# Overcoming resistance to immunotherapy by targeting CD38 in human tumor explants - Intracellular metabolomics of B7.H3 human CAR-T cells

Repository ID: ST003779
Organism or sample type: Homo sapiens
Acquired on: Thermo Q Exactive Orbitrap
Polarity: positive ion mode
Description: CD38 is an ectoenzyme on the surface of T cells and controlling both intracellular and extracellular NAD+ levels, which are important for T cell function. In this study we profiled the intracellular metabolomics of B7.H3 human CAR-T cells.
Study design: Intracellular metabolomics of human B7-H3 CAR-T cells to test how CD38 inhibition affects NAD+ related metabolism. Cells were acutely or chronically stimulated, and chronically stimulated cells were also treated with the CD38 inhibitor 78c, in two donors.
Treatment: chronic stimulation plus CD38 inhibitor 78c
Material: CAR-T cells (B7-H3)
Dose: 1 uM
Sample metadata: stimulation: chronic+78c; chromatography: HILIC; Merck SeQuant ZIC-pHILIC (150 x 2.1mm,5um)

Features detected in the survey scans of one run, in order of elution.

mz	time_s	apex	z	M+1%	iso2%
562.344	115	3.8e5	-	-	-
229.144	115	3.3e5	-	-	-
480.346	115	3.3e5	-	-	-
379.249	115	3.1e5	-	-	-
508.377	115	3.1e5	-	-	-
167.107	115	3.1e5	-	-	-
416.250	115	2.9e5	-	-	-
195.138	115	2.7e5	-	-	-
180.066	116	1.0e6	-	-	-
608.387	116	9.0e5	1	32	-
113.060	116	8.9e5	-	-	-
163.133	116	7.7e5	-	-	-
214.180	116	7.1e5	-	-	-
652.413	116	6.4e5	-	-	-
490.323	116	6.2e5	-	-	-
402.271	116	5.0e5	-	-	-
628.383	116	4.0e5	-	-	-
578.376	116	4.0e5	-	-	-
255.159	116	3.9e5	-	-	-
297.134	116	3.4e5	-	-	-
525.376	116	3.3e5	-	-	-
604.355	116	3.2e5	-	-	-
273.168	116	3.0e5	-	-	-
257.058	116	2.8e5	-	-	-
302.305	116	2.7e5	-	-	-
385.115	116	2.5e5	-	-	-
470.297	116	2.4e5	-	-	-
137.096	116	2.4e5	-	-	-
267.159	116	2.3e5	-	-	-
119.069	116	2.1e5	-	-	-
225.196	117	1.5e6	-	-	-
564.360	117	1.3e6	1	25	-
482.361	117	5.1e5	-	-	-
328.197	117	4.7e5	-	-	-
219.123	117	3.5e5	-	-	-
295.212	117	3.4e5	-	-	-
540.332	117	3.1e5	-	-	-
648.381	117	2.8e5	-	-	-
211.097	118	1.7e6	-	-	-
233.079	118	7.5e5	-	-	-
284.171	118	5.7e5	-	-	-
403.281	118	5.4e5	-	-	-
242.175	118	5.3e5	-	-	-
497.345	118	4.4e5	-	-	-
426.270	118	3.8e5	-	-	-
200.165	118	3.5e5	-	-	-
186.149	118	3.2e5	-	-	-
215.128	118	2.8e5	-	-	-
358.244	118	2.7e5	-	-	-
387.130	118	2.6e5	-	-	-
272.222	118	2.6e5	-	-	-
226.217	118	2.4e5	-	-	-
468.309	118	2.1e5	-	-	-
520.334	120	1.6e6	1	23	-
220.134	120	9.7e5	-	-	-
189.070	120	9.4e5	-	-	-
210.149	120	9.3e5	-	-	-
135.102	120	7.8e5	-	-	-
371.327	120	6.9e5	-	-	-
382.244	120	4.8e5	-	-	-
91.054	120	4.6e5	-	-	-
290.269	120	4.5e5	-	-	-
366.148	120	4.2e5	-	-	-
398.115	120	4.2e5	-	-	-
505.213	120	3.8e5	-	-	-
324.166	120	3.5e5	-	-	-
161.043	120	3.5e5	-	-	-
253.143	120	3.5e5	-	-	-
518.318	120	3.3e5	-	-	-
560.329	120	2.8e5	-	-	-
123.117	120	2.4e5	-	-	-
153.091	120	2.4e5	-	-	-
476.308	121	2.1e6	1	25	-
691.187	121	8.7e5	-	-	-
269.186	121	3.2e5	-	-	-
142.032	121	3.0e5	-	-	-
121.101	121	2.2e5	-	-	-
307.111	122	1.3e6	1	15	-
216.196	122	7.3e5	-	-	-
237.170	122	6.8e5	-	-	-
360.061	122	6.4e5	-	-	-
516.303	122	2.7e5	-	-	-
252.098	123	1.3e6	-	-	-
220.108	123	1.3e6	-	-	-
183.102	123	6.5e5	-	-	-
209.092	123	4.6e5	-	-	-
280.138	123	4.5e5	-	-	-
263.114	123	3.8e5	-	-	-
245.104	123	2.7e5	-	-	-
177.128	123	2.7e5	-	-	-
111.081	123	2.6e5	-	-	-
314.217	123	2.1e5	-	-	-
198.186	124	1.3e6	-	-	-
180.175	124	7.4e5	-	-	-
208.170	124	4.7e5	-	-	-
367.210	124	2.7e5	-	-	-
285.095	124	2.7e5	-	-	-
300.290	124	2.5e5	-	-	-
450.322	124	2.2e5	-	-	-
170.093	125	2.2e6	-	-	-
156.077	125	2.1e6	-	-	-
102.066	125	2.1e6	-	-	-
152.082	125	2.1e6	-	-	-
103.087	125	2.0e6	-	-	-
111.092	125	2.0e6	-	-	-
138.103	125	2.0e6	-	-	-
125.082	125	2.0e6	-	-	-
165.114	125	1.9e6	-	-	-
168.113	125	1.9e6	-	-	-
145.097	125	1.9e6	-	-	-
87.092	125	1.9e6	-	-	-
141.077	125	1.8e6	-	-	-
130.098	125	1.8e6	-	-	-
142.098	125	1.8e6	-	-	-
127.087	125	1.7e6	-	-	-
197.104	125	1.7e6	-	-	-
144.113	125	1.7e6	-	-	-
114.066	125	1.6e6	-	-	-
220.120	125	1.6e6	-	-	-
194.104	125	1.5e6	-	-	-
131.082	125	1.5e6	-	-	-
150.103	125	1.5e6	-	-	-
89.071	125	1.5e6	-	-	-
208.120	125	1.4e6	-	-	-
153.077	125	1.4e6	-	-	-
99.056	125	1.4e6	-	-	-
158.093	125	1.4e6	-	-	-
178.109	125	1.4e6	-	-	-
184.109	125	1.3e6	-	-	-
144.077	125	1.3e6	-	-	-
153.114	125	1.3e6	-	-	-
211.119	125	1.2e6	-	-	-
206.104	125	1.2e6	-	-	-
129.103	125	1.2e6	-	-	-
209.104	125	1.1e6	-	-	-
168.077	125	1.1e6	-	-	-
205.109	125	1.1e6	-	-	-
195.088	125	1.0e6	-	-	-
232.120	125	1.0e6	-	-	-
191.093	125	9.7e5	-	-	-
143.082	125	9.6e5	-	-	-
223.119	125	9.2e5	-	-	-
139.087	125	9.0e5	-	-	-
129.066	125	8.8e5	-	-	-
87.055	125	8.6e5	-	-	-
192.125	125	8.5e5	-	-	-
180.088	125	8.3e5	-	-	-
84.056	125	8.2e5	-	-	-
196.120	125	8.2e5	-	-	-
117.102	125	7.4e5	-	-	-
209.140	125	6.9e5	-	-	-
108.056	125	6.8e5	-	-	-
150.067	125	6.4e5	-	-	-
252.145	125	4.7e5	-	-	-
371.228	125	4.7e5	-	-	-
202.119	125	4.2e5	-	-	-
159.113	125	4.1e5	-	-	-
222.124	125	4.1e5	-	-	-
254.160	125	3.5e5	-	-	-
257.150	125	3.2e5	-	-	-
289.249	125	2.9e5	-	-	-
266.173	127	1.8e6	-	-	-
193.144	127	1.4e6	-	-	-
193.061	127	9.4e5	-	-	-
163.148	127	3.6e5	-	-	-
196.061	127	3.2e5	-	-	-
223.154	127	2.7e5	-	-	-
170.118	128	1.7e6	1	11	-
232.108	128	1.6e6	-	-	-
327.202	128	1.5e6	-	-	-
246.243	128	1.4e6	-	-	-
151.051	128	1.4e6	-	-	-
167.118	128	3.7e5	-	-	-
314.181	128	3.4e5	-	-	-
578.339	128	2.6e5	-	-	-
210.170	128	2.6e5	-	-	-
156.139	129	1.8e6	-	-	-
251.176	129	1.6e6	-	-	-
230.175	129	1.4e6	-	-	-
248.103	129	1.1e6	-	-	-
230.093	129	1.1e6	-	-	-
190.098	129	1.1e6	-	-	-
187.145	129	9.6e5	-	-	-
455.226	129	8.7e5	-	-	-
231.124	129	7.9e5	-	-	-
198.113	129	6.5e5	-	-	-
403.125	129	6.1e5	-	-	-
534.314	129	5.9e5	-	-	-
252.158	129	3.4e5	-	-	-
310.249	129	3.0e5	-	-	-
218.093	129	2.9e5	-	-	-
405.141	130	1.5e6	1	22	-
450.271	130	1.3e6	-	-	-
233.125	130	1.2e6	-	-	-
155.118	130	5.7e5	-	-	-
251.103	130	5.6e5	-	-	-
226.071	130	5.5e5	-	-	-
440.205	130	5.4e5	-	-	-
271.117	130	5.3e5	-	-	-
219.113	130	5.3e5	-	-	-
167.107	130	5.3e5	-	-	-
453.344	130	5.2e5	-	-	-
400.244	130	5.0e5	-	-	-
255.107	130	4.6e5	-	-	-
326.135	130	4.6e5	-	-	-
181.061	130	3.1e5	-	-	-
221.092	130	2.4e5	-	-	-
165.103	130	2.3e5	-	-	-
193.109	131	2.0e6	-	-	-
169.109	131	2.0e6	-	-	-
152.082	131	1.9e6	-	-	-
170.093	131	1.9e6	-	-	-
117.066	131	1.7e6	-	-	-
181.109	131	1.7e6	-	-	-
139.098	131	1.7e6	-	-	-
138.067	131	1.7e6	-	-	-
115.087	131	1.7e6	-	-	-
149.082	131	1.7e6	-	-	-
156.077	131	1.6e6	-	-	-
165.114	131	1.6e6	-	-	-
207.124	131	1.6e6	-	-	-
299.149	131	1.6e6	-	-	-
168.113	131	1.6e6	-	-	-
402.234	131	1.5e6	-	-	-
144.113	131	1.5e6	-	-	-
128.082	131	1.5e6	-	-	-
165.077	131	1.4e6	-	-	-
174.149	131	1.4e6	-	-	-
194.104	131	1.4e6	-	-	-
220.120	131	1.4e6	-	-	-
141.077	131	1.4e6	-	-	-
123.067	131	1.3e6	-	-	-
446.261	131	1.3e6	-	-	-
150.103	131	1.3e6	-	-	-
208.120	131	1.3e6	-	-	-
164.093	131	1.3e6	-	-	-
114.066	131	1.3e6	-	-	-
206.104	131	1.3e6	-	-	-
175.098	131	1.3e6	-	-	-
164.082	131	1.2e6	-	-	-
197.104	131	1.2e6	-	-	-
232.119	131	1.2e6	-	-	-
148.087	131	1.1e6	-	-	-
180.102	131	1.1e6	-	-	-
191.093	131	1.1e6	-	-	-
247.119	131	1.1e6	-	-	-
217.120	131	1.1e6	-	-	-
305.157	131	1.0e6	-	-	-
219.057	131	1.0e6	-	-	-
177.113	131	1.0e6	-	-	-
176.093	131	9.7e5	-	-	-
261.181	131	9.3e5	-	-	-
161.083	131	8.3e5	-	-	-
189.114	131	8.2e5	-	-	-
490.287	131	8.1e5	-	-	-
338.099	131	8.1e5	-	-	-
234.135	131	8.1e5	-	-	-
218.104	131	7.9e5	-	-	-
347.218	131	7.7e5	-	-	-
204.125	131	7.7e5	-	-	-
247.130	131	7.4e5	-	-	-
180.114	131	7.4e5	-	-	-
259.130	131	7.3e5	-	-	-
170.154	131	7.1e5	-	-	-
134.072	131	7.0e5	-	-	-
188.093	131	6.6e5	-	-	-
340.176	131	6.6e5	-	-	-
258.170	131	6.3e5	-	-	-
246.135	131	6.3e5	-	-	-
216.160	131	6.2e5	-	-	-
245.115	131	5.7e5	-	-	-
142.123	131	5.6e5	-	-	-
243.099	131	5.2e5	-	-	-
153.103	131	5.2e5	-	-	-
244.120	131	5.0e5	-	-	-
125.108	131	4.9e5	-	-	-
219.099	131	4.8e5	-	-	-
261.087	131	4.7e5	-	-	-
217.108	131	4.6e5	-	-	-
202.087	131	4.5e5	-	-	-
161.092	131	4.4e5	-	-	-
229.120	131	4.4e5	-	-	-
204.088	131	4.3e5	-	-	-
436.255	131	4.1e5	-	-	-
260.135	131	3.8e5	-	-	-
240.160	131	3.7e5	-	-	-
223.140	131	3.5e5	-	-	-
441.210	131	3.5e5	-	-	-
174.077	131	3.4e5	-	-	-
107.086	131	3.4e5	-	-	-
296.171	131	2.9e5	-	-	-
253.129	131	2.8e5	-	-	-
320.207	131	2.7e5	-	-	-
359.291	131	2.5e5	-	-	-
279.098	132	2.1e6	-	-	-
198.149	132	1.9e6	-	-	-
227.103	132	1.7e6	-	-	-
261.131	132	1.4e6	-	-	-
296.124	132	1.3e6	-	-	-
347.085	132	1.3e6	-	-	-
225.087	132	1.2e6	-	-	-
265.130	132	1.2e6	-	-	-
151.087	132	1.1e6	-	-	-
262.151	132	1.0e6	-	-	-
321.131	132	8.8e5	-	-	-
202.109	132	8.7e5	-	-	-
216.124	132	8.6e5	-	-	-
284.133	132	7.5e5	-	-	-
309.215	132	7.1e5	-	-	-
197.129	132	6.5e5	-	-	-
278.114	132	6.3e5	-	-	-
528.182	132	6.3e5	-	-	-
322.104	132	5.8e5	-	-	-
394.180	132	5.2e5	-	-	-
162.076	132	5.1e5	-	-	-
180.066	132	5.1e5	-	-	-
215.139	132	5.1e5	-	-	-
187.098	132	4.8e5	-	-	-
421.136	132	4.8e5	-	-	-
196.097	132	4.7e5	-	-	-
234.098	132	4.7e5	-	-	-
323.088	132	4.4e5	-	-	-
341.171	132	4.4e5	-	-	-
328.151	132	4.3e5	-	-	-
340.260	132	4.2e5	-	-	-
245.139	132	4.1e5	-	-	-
228.124	132	3.8e5	-	-	-
259.152	132	3.7e5	-	-	-
230.140	132	3.7e5	-	-	-
249.087	132	3.7e5	-	-	-
145.072	132	3.6e5	-	-	-
193.134	132	3.5e5	-	-	-
238.083	132	3.5e5	-	-	-
245.186	132	3.3e5	-	-	-
225.124	132	2.9e5	-	-	-
227.128	132	2.8e5	-	-	-
222.156	132	2.8e5	-	-	-
210.076	132	2.8e5	-	-	-
324.120	132	2.5e5	-	-	-
316.176	132	2.4e5	-	-	-
191.082	132	2.3e5	-	-	-
244.155	132	2.2e5	-	-	-
201.160	132	2.1e5	-	-	-
218.212	134	9.2e5	-	-	-
269.114	134	7.8e5	-	-	-
358.208	134	7.5e5	-	-	-
200.146	134	7.3e5	-	-	-
341.098	134	6.2e5	-	-	-
310.213	134	4.1e5	-	-	-
229.082	134	2.5e5	-	-	-
315.228	135	8.9e5	-	-	-
262.092	135	3.8e5	-	-	-
133.076	136	6.2e5	-	-	-
244.082	136	5.9e5	-	-	-
211.108	136	5.4e5	-	-	-
176.082	136	4.2e5	-	-	-
423.152	136	4.1e5	-	-	-
748.613	136	2.4e5	-	-	-
189.064	136	2.2e5	-	-	-
835.605	136	2.1e5	-	-	-
274.092	137	1.2e6	-	-	-
194.085	137	8.5e5	-	-	-
133.086	137	4.7e5	-	-	-
201.040	137	4.4e5	-	-	-
239.057	137	3.5e5	-	-	-
331.140	137	3.0e5	-	-	-
820.622	137	2.7e5	-	-	-
515.171	137	2.1e5	-	-	-
156.102	138	3.0e5	-	-	-
186.113	138	2.6e5	-	-	-
283.030	139	1.1e6	-	-	-
212.150	139	1.1e6	-	-	-
139.123	139	4.9e5	-	-	-
298.347	139	4.0e5	-	-	-
208.108	140	2.0e6	1	11	-
270.109	140	1.5e6	1	12	-
234.077	140	1.2e6	-	-	-
184.061	140	8.3e5	-	-	-
266.114	140	7.5e5	-	-	-
342.093	140	4.9e5	-	-	-
211.046	140	4.7e5	-	-	-
200.056	140	4.3e5	-	-	-
181.098	140	3.5e5	-	-	-
179.082	140	2.8e5	-	-	-
797.625	140	2.7e5	-	-	-
200.165	140	2.2e5	-	-	-
184.134	140	2.2e5	-	-	-
177.066	142	6.0e5	-	-	-
293.038	142	3.5e5	-	-	-
206.093	143	1.4e6	-	-	-
241.082	143	9.5e5	-	-	-
178.087	143	4.4e5	-	-	-
240.064	143	3.4e5	-	-	-
167.089	143	3.3e5	-	-	-
120.068	143	2.9e5	-	-	-
154.087	143	2.3e5	-	-	-
121.076	144	1.1e6	-	-	-
277.043	144	5.1e5	-	-	-
271.056	144	4.2e5	-	-	-
269.100	144	3.2e5	-	-	-
